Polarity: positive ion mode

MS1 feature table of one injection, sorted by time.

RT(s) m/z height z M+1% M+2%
262 186.960 3.6e1 - - -
262 149.953 5.1e0 - - -
262 130.010 1.7e1 - - -
262 100.509 1.2e1 - - -
262 117.934 1.0e1 - - -
262 593.141 1.0e1 - - -
263 112.962 1.2e1 - - -
263 593.156 7.1e0 - - -
264 664.075 2.2e1 - - -
264 536.210 2.2e1 - - -
264 105.035 1.2e1 - - -
264 810.103 4.3e1 - - -
264 756.196 2.6e1 - - -
264 755.176 1.9e1 - - -
264 1513.327 6.1e0 - - -
265 663.123 2.9e1 - - -
266 649.125 3.0e1 - - -
266 801.174 2.9e1 - - -
266 990.688 1.0e1 - - -
266 1465.252 1.9e1 - - -
266 665.115 1.2e1 - - -
267 110.015 1.3e1 - - -
268 579.172 4.2e1 - - -
268 577.148 1.3e1 - - -
269 186.956 4.1e1 - - -
269 141.959 3.5e1 - - -
269 565.150 1.1e1 - - -
270 737.063 2.1e1 - - -
270 117.953 6.1e0 - - -
270 140.956 5.1e0 - - -
270 130.011 2.2e1 - - -
270 112.016 2.0e1 - - -
270 593.150 9.1e0 - - -
271 158.002 2.6e1 - - -
272 141.963 3.9e1 - - -
272 110.016 1.3e1 - - -
273 596.166 4.5e1 - - -
273 682.141 2.3e1 - - -
273 391.281 5.1e0 - - -
275 145.932 1.2e1 - - -
275 496.235 9.1e0 - - -
276 102.014 1.3e1 - - -
276 156.972 1.0e1 - - -
276 110.020 2.2e1 - - -
277 370.244 1.6e1 - - -
277 100.511 1.1e1 - - -
277 143.954 8.1e0 - - -
277 143.035 6.1e0 - - -
278 114.973 1.2e1 - - -
278 208.942 6.1e0 - - -
279 112.957 1.2e1 - - -
279 236.939 7.1e0 - - -
279 193.084 1.5e1 - - -
279 437.991 1.2e1 - - -
279 102.088 1.0e1 - - -
280 539.232 1.7e1 - - -
280 543.176 2.7e1 - - -
280 544.092 1.3e1 - - -
280 139.027 8.7e0 - - -
281 787.197 4.6e1 1 47 -
281 593.151 3.2e1 - - -
281 143.958 8.1e0 - - -
281 111.515 4.7e0 - - -
281 112.018 1.6e1 - - -
281 468.241 1.0e1 - - -
283 331.154 2.0e1 - - -
283 280.055 1.6e1 - - -
283 126.967 7.1e0 - - -
283 115.965 1.4e1 - - -
284 595.166 3.2e1 - - -
284 577.147 1.6e1 - - -
284 595.152 2.0e1 - - -
285 184.975 7.1e0 - - -
285 111.983 2.1e1 - - -
285 143.955 9.8e0 - - -
285 117.956 5.9e0 - - -
286 655.181 4.4e1 - - -
286 112.016 1.9e1 - - -
286 143.041 8.1e0 - - -
287 102.093 9.1e0 - - -
287 186.956 3.4e1 - - -
287 171.995 1.3e1 - - -
287 114.968 1.1e1 - - -
288 110.015 1.3e1 - - -
288 115.965 1.6e1 - - -
289 112.966 1.8e1 - - -
289 102.014 1.1e1 - - -
290 110.020 1.3e1 - - -
291 596.165 9.1e0 - - -
291 112.517 6.0e0 - - -
291 428.074 3.0e1 - - -
291 1624.309 1.9e1 - - -
291 169.971 1.1e1 - - -
292 110.014 9.1e0 - - -
292 795.137 3.8e1 - - -
292 1572.439 1.6e1 - - -
293 1594.340 3.5e1 1 78 -
293 797.650 3.3e1 2 115 -
293 648.070 3.8e1 - - -
294 793.184 4.8e1 - - -
294 649.077 3.4e1 - - -
294 112.958 7.1e0 - - -
294 100.509 1.2e1 - - -
294 111.520 7.8e0 - - -
295 145.930 1.0e1 - - -
295 509.126 4.3e1 - - -
295 186.963 2.5e1 - - -
296 301.072 3.1e1 - - -
296 241.879 7.1e0 - - -
297 169.980 1.3e1 - - -
297 102.090 8.1e0 - - -
297 596.285 1.3e1 - - -
297 143.032 7.1e0 - - -
298 158.001 2.5e1 - - -
298 567.152 3.0e1 - - -
298 579.178 1.7e1 - - -
299 595.159 1.8e1 - - -
299 112.520 5.1e0 - - -
299 186.957 4.3e1 - - -
300 130.007 1.5e1 - - -
302 117.932 1.2e1 - - -
302 801.237 1.5e1 - - -
302 102.013 1.4e1 - - -
302 169.977 1.2e1 - - -
303 569.820 1.4e1 - - -
304 141.960 4.3e1 - - -
304 100.506 1.1e1 - - -
304 609.169 4.1e1 - - -
304 117.959 6.9e0 - - -
305 169.982 1.1e1 - - -
305 182.992 8.1e0 - - -
306 112.959 1.4e1 - - -
306 163.071 5.1e0 - - -
306 447.178 1.0e1 - - -
306 139.017 8.1e0 - - -
308 143.034 7.1e0 - - -
308 258.885 6.1e0 - - -
308 595.164 3.3e1 - - -
308 145.930 1.5e1 - - -
308 171.992 1.1e1 - - -
308 744.230 7.1e0 - - -
309 115.966 1.9e1 - - -
309 594.245 1.6e1 - - -
309 139.023 6.1e0 - - -
310 159.965 1.1e1 - - -
310 802.226 2.8e1 - - -
310 111.983 2.4e1 - - -
310 130.005 1.5e1 - - -
310 100.507 1.2e1 - - -
310 177.059 8.1e0 - - -
311 111.019 4.9e1 - - -
311 639.187 1.8e1 - - -
311 111.518 5.5e0 - - -
313 130.011 1.9e1 - - -
314 114.974 1.3e1 - - -
314 102.093 6.0e0 - - -
315 159.970 9.1e0 - - -
316 158.004 3.5e1 - - -
316 451.981 5.1e0 - - -
316 861.178 4.7e1 - - -
316 263.973 2.7e1 - - -
316 891.167 2.2e1 - - -
316 154.997 1.7e1 - - -
316 111.987 1.5e1 - - -
317 102.012 1.2e1 - - -
317 139.992 1.1e1 - - -
317 771.218 2.0e1 - - -
318 1040.183 2.5e1 - - -
318 590.080 2.5e1 - - -
318 515.125 8.1e0 - - -
318 517.084 6.1e0 - - -
319 829.175 5.0e1 - - -
319 589.076 2.3e1 - - -
319 591.075 1.3e1 - - -
319 636.046 1.2e1 - - -
319 792.598 7.1e0 - - -
319 830.194 2.0e1 - - -
320 464.119 3.6e1 - - -
320 114.974 1.8e1 - - -
320 117.961 9.0e0 - - -
320 757.179 1.4e1 - - -
321 845.212 2.8e1 - - -
321 110.018 1.8e1 - - -
321 130.010 1.7e1 - - -
321 469.044 1.5e1 - - -
321 610.039 8.7e0 - - -
321 115.968 1.6e1 - - -
321 145.927 1.2e1 - - -
322 191.139 2.5e1 - - -
322 159.962 1.0e1 - - -
322 520.220 8.1e0 - - -
322 139.986 1.3e1 - - -
322 149.128 1.1e1 - - -
322 285.078 6.1e0 - - -
323 129.963 6.1e0 - - -
323 158.006 2.9e1 - - -
323 169.969 1.1e1 - - -
324 835.271 1.5e1 - - -
324 156.973 1.5e1 - - -
325 114.968 1.5e1 - - -
